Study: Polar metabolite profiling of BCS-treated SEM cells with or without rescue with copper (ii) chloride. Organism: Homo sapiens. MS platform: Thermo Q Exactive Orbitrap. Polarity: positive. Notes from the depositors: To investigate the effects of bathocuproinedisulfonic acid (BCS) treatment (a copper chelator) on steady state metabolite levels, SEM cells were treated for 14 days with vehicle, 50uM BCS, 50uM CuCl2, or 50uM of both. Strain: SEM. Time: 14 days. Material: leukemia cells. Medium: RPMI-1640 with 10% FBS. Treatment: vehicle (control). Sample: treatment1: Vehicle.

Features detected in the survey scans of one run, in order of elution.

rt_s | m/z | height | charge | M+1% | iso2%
430 | 199.071 | 1.4e5 | - | - | -
430 | 197.045 | 1.3e5 | - | - | -
430 | 196.060 | 1.2e5 | - | - | -
430 | 383.057 | 1.2e5 | - | - | -
430 | 287.076 | 1.2e5 | - | - | -
430 | 257.077 | 1.2e5 | - | - | -
430 | 181.050 | 1.2e5 | - | - | -
430 | 391.086 | 1.2e5 | - | - | -
430 | 271.093 | 1.1e5 | - | - | -
430 | 327.069 | 1.1e5 | - | - | -
430 | 401.068 | 1.0e5 | - | - | -
430 | 299.074 | 1.0e5 | - | - | -
430 | 273.061 | 1.0e5 | - | - | -
430 | 488.005 | 1.0e5 | - | - | -
430 | 76.088 | 9.2e4 | - | - | -
430 | 415.080 | 8.6e4 | - | - | -
430 | 180.066 | 8.0e4 | - | - | -
430 | 274.092 | 7.5e4 | - | - | -
430 | 96.044 | 7.1e4 | - | - | -
430 | 372.318 | 6.5e4 | - | - | -
432 | 155.010 | 6.5e5 | - | - | -
432 | 171.076 | 5.6e5 | - | - | -
432 | 190.107 | 4.8e5 | - | - | -
432 | 127.050 | 4.6e5 | - | - | -
432 | 194.048 | 4.4e5 | - | - | -
432 | 331.065 | 4.1e5 | - | - | -
432 | 225.039 | 3.8e5 | - | - | -
432 | 205.118 | 3.7e5 | - | - | -
432 | 245.077 | 3.5e5 | - | - | -
432 | 559.995 | 3.2e5 | - | - | -
432 | 215.102 | 3.1e5 | - | - | -
432 | 230.066 | 2.9e5 | - | - | -
432 | 217.118 | 2.8e5 | - | - | -
432 | 214.071 | 2.8e5 | - | - | -
432 | 319.065 | 2.5e5 | - | - | -
432 | 361.075 | 2.3e5 | - | - | -
432 | 141.066 | 2.3e5 | - | - | -
432 | 206.066 | 2.1e5 | - | - | -
432 | 207.062 | 1.9e5 | - | - | -
432 | 183.076 | 1.8e5 | - | - | -
432 | 160.097 | 1.7e5 | - | - | -
432 | 341.046 | 1.7e5 | - | - | -
432 | 600.074 | 1.7e5 | - | - | -
432 | 170.045 | 1.6e5 | - | - | -
432 | 164.092 | 1.6e5 | - | - | -
432 | 456.022 | 1.5e5 | - | - | -
432 | 561.992 | 1.4e5 | - | - | -
432 | 155.045 | 1.4e5 | - | - | -
432 | 216.086 | 1.4e5 | - | - | -
432 | 227.055 | 1.4e5 | - | - | -
432 | 229.118 | 1.3e5 | - | - | -
432 | 242.066 | 1.3e5 | - | - | -
432 | 198.076 | 1.2e5 | - | - | -
432 | 308.097 | 1.2e5 | - | - | -
432 | 343.064 | 1.1e5 | - | - | -
432 | 84.044 | 1.1e5 | - | - | -
432 | 261.060 | 1.1e5 | - | - | -
432 | 272.076 | 1.1e5 | - | - | -
432 | 240.050 | 1.1e5 | - | - | -
432 | 304.150 | 1.0e5 | - | - | -
432 | 212.055 | 1.0e5 | - | - | -
432 | 303.081 | 1.0e5 | - | - | -
432 | 259.092 | 9.6e4 | - | - | -
432 | 462.145 | 9.0e4 | - | - | -
432 | 329.086 | 8.9e4 | - | - | -
432 | 73.065 | 8.7e4 | - | - | -
432 | 366.140 | 8.4e4 | - | - | -
432 | 333.081 | 7.9e4 | - | - | -
432 | 157.050 | 7.6e4 | - | - | -
432 | 276.071 | 7.2e4 | - | - | -
433 | 116.065 | 4.2e5 | - | - | -
433 | 161.056 | 4.0e5 | - | - | -
433 | 116.077 | 3.6e5 | - | - | -
433 | 160.133 | 3.5e5 | - | - | -
433 | 176.092 | 2.6e5 | - | - | -
433 | 122.088 | 2.3e5 | - | - | -
433 | 116.062 | 2.3e5 | - | - | -
433 | 270.073 | 2.2e5 | - | - | -
433 | 358.112 | 1.9e5 | - | - | -
433 | 509.085 | 1.9e5 | - | - | -
433 | 175.090 | 1.5e5 | - | - | -
433 | 446.128 | 1.5e5 | - | - | -
433 | 317.085 | 1.4e5 | - | - | -
433 | 176.992 | 1.4e5 | - | - | -
433 | 172.024 | 1.3e5 | - | - | -
433 | 476.139 | 1.3e5 | - | - | -
433 | 255.049 | 1.3e5 | - | - | -
433 | 378.138 | 1.1e5 | - | - | -
433 | 206.139 | 1.1e5 | - | - | -
433 | 166.051 | 1.1e5 | - | - | -
433 | 193.159 | 1.1e5 | - | - | -
433 | 227.103 | 1.1e5 | - | - | -
433 | 350.155 | 1.1e5 | - | - | -
433 | 174.112 | 1.1e5 | - | - | -
433 | 376.122 | 8.9e4 | - | - | -
433 | 175.071 | 8.4e4 | - | - | -
433 | 127.112 | 8.1e4 | - | - | -
433 | 287.221 | 8.0e4 | - | - | -
433 | 113.060 | 6.8e4 | - | - | -
433 | 246.134 | 6.6e4 | - | - | -
